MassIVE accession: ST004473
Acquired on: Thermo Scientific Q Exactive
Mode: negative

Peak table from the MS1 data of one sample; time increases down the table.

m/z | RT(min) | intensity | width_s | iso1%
137.061 | 2.70 | 1.2e6 | 12 | -
127.077 | 2.70 | 1.0e6 | 9 | -
109.030 | 2.70 | 4.7e5 | 4 | -
112.986 | 2.70 | 4.6e5 | 2 | -
217.072 | 2.70 | 1.5e6 | 4 | -
195.103 | 2.70 | 1.4e6 | 8 | -
247.119 | 2.70 | 1.0e6 | 4 | -
115.076 | 2.70 | 1.0e6 | 11 | -
139.040 | 2.70 | 9.8e5 | 7 | -
291.145 | 2.70 | 5.6e5 | 2 | -
202.080 | 2.70 | 5.4e5 | 3 | -
111.082 | 2.70 | 5.2e5 | 4 | -
199.171 | 2.70 | 4.0e5 | 3 | -
261.135 | 2.71 | 1.4e6 | 5 | -
369.265 | 2.71 | 7.0e5 | 5 | -
275.150 | 2.71 | 6.8e5 | 3 | -
379.199 | 2.71 | 5.3e5 | 1 | -
261.098 | 2.71 | 1.3e6 | 7 | -
391.117 | 2.71 | 5.5e5 | 3 | -
439.283 | 2.72 | 1.5e6 | 3 | -
451.211 | 2.72 | 1.5e6 | 3 | -
349.106 | 2.72 | 1.5e6 | 3 | -
289.085 | 2.72 | 1.3e6 | 3 | -
263.069 | 2.72 | 8.6e5 | 3 | -
317.197 | 2.72 | 7.7e5 | 9 | -
319.177 | 2.72 | 7.5e5 | 4 | -
435.143 | 2.72 | 5.6e5 | 3 | -
351.105 | 2.72 | 5.4e5 | 2 | -
419.148 | 2.72 | 5.0e5 | 3 | -
379.189 | 2.72 | 4.8e5 | 3 | -
407.148 | 2.72 | 1.5e6 | 3 | -
277.085 | 2.72 | 1.4e6 | 3 | -
421.164 | 2.72 | 1.4e6 | 3 | -
291.101 | 2.72 | 1.4e6 | 3 | -
377.137 | 2.72 | 1.2e6 | 3 | -
395.148 | 2.72 | 1.1e6 | 3 | -
305.080 | 2.72 | 1.1e6 | 4 | -
449.195 | 2.72 | 1.1e6 | 2 | -
391.153 | 2.72 | 1.1e6 | 3 | -
337.216 | 2.72 | 1.0e6 | 4 | -
339.122 | 2.72 | 9.8e5 | 3 | -
467.206 | 2.72 | 9.7e5 | 3 | -
305.117 | 2.72 | 9.5e5 | 2 | -
425.159 | 2.72 | 9.1e5 | 3 | -
347.127 | 2.72 | 8.9e5 | 2 | -
465.226 | 2.72 | 8.9e5 | 3 | -
479.206 | 2.72 | 8.8e5 | 3 | -
435.179 | 2.72 | 8.7e5 | 3 | -
437.159 | 2.72 | 8.3e5 | 3 | -
321.148 | 2.72 | 8.1e5 | 3 | -
578.346 | 2.72 | 8.0e5 | 3 | -
451.174 | 2.72 | 8.0e5 | 3 | -
423.143 | 2.72 | 7.8e5 | 3 | -
626.347 | 2.72 | 7.7e5 | 3 | -
405.168 | 2.72 | 7.2e5 | 2 | -
337.123 | 2.72 | 7.1e5 | 2 | -
369.132 | 2.72 | 7.0e5 | 3 | -
405.132 | 2.72 | 7.0e5 | 3 | -
375.121 | 2.72 | 7.0e5 | 3 | -
325.106 | 2.72 | 6.8e5 | 3 | -
323.163 | 2.72 | 6.3e5 | 2 | -
509.252 | 2.72 | 6.1e5 | 2 | -
291.065 | 2.72 | 5.9e5 | 4 | -
339.103 | 2.72 | 5.7e5 | 3 | -
389.136 | 2.72 | 5.7e5 | 2 | -
439.211 | 2.72 | 5.6e5 | 2 | -
377.173 | 2.72 | 5.5e5 | 2 | -
439.175 | 2.72 | 5.2e5 | 3 | -
303.101 | 2.72 | 5.2e5 | 2 | -
361.106 | 2.72 | 5.0e5 | 2 | -
507.236 | 2.72 | 4.7e5 | 2 | -
441.281 | 2.72 | 4.7e5 | 2 | -
449.159 | 2.72 | 4.6e5 | 3 | -
463.175 | 2.72 | 4.6e5 | 3 | -
383.148 | 2.72 | 4.5e5 | 3 | -
433.163 | 2.72 | 4.4e5 | 2 | -
483.201 | 2.72 | 4.2e5 | 3 | -
265.122 | 2.72 | 4.1e5 | 2 | -
421.128 | 2.72 | 4.0e5 | 3 | -
235.075 | 2.72 | 3.8e5 | 3 | -
423.180 | 2.73 | 1.6e6 | 3 | -
301.202 | 2.73 | 1.5e6 | 7 | -
554.347 | 2.73 | 1.5e6 | 4 | 38
582.378 | 2.73 | 1.4e6 | 4 | 33
251.070 | 2.73 | 1.4e6 | 3 | -
395.184 | 2.73 | 1.3e6 | 3 | -
379.117 | 2.73 | 1.3e6 | 4 | -
379.153 | 2.73 | 1.3e6 | 3 | -
293.117 | 2.73 | 1.3e6 | 3 | -
281.116 | 2.73 | 1.1e6 | 2 | -
297.111 | 2.73 | 1.1e6 | 2 | -
341.138 | 2.73 | 1.1e6 | 2 | -
295.132 | 2.73 | 1.1e6 | 2 | -
259.155 | 2.73 | 1.1e6 | 8 | -
411.180 | 2.73 | 1.1e6 | 3 | -
351.158 | 2.73 | 1.0e6 | 2 | -
355.153 | 2.73 | 1.0e6 | 2 | -
363.158 | 2.73 | 9.4e5 | 2 | -
397.164 | 2.73 | 9.4e5 | 2 | -
381.133 | 2.73 | 9.3e5 | 3 | -
